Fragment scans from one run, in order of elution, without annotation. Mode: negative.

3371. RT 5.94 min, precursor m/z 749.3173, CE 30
184.4379  0.33
381.2089  1.00

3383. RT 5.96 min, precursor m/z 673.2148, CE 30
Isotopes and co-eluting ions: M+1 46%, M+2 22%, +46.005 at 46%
641.1998  0.26
673.2117  1.00

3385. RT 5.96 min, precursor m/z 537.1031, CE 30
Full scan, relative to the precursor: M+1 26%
375.0692  1.00

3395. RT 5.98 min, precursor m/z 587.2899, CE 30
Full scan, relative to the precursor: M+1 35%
161.0251  0.79
173.0460  0.56
179.0383  0.38
191.0567  0.31
587.2901  1.00

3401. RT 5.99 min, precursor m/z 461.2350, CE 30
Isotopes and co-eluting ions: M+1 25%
161.0230  0.45
293.2118  1.00

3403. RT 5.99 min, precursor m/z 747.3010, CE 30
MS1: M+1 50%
585.2737  1.00

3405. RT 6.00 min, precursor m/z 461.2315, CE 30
134.0358  0.35
293.2136  1.00

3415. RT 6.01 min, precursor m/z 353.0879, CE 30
191.0559  1.00

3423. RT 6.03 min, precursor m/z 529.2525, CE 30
135.0444  0.11
179.0349  0.08
429.2309  0.23
461.2553  1.00

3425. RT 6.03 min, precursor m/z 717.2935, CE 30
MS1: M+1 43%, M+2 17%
135.0440  0.27
173.0460  0.37
179.0339  0.59
351.0723  0.51
381.2076  0.37
555.2583  1.00

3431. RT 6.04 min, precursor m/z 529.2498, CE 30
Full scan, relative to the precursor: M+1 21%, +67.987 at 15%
175.0402  0.10
187.4503  0.04
429.2326  0.09
461.2548  1.00

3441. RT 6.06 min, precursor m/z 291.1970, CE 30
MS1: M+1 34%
261.8334  1.00

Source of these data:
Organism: Ipomoea batatas
Instrument: Shimadzu LCMS-9030
This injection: method: reversed-phase C18, negative mode, Shimadzu LCMS-9030 qTOF; strain: Jane; extract: 80% methanol; material: leaves; number: 1
Study: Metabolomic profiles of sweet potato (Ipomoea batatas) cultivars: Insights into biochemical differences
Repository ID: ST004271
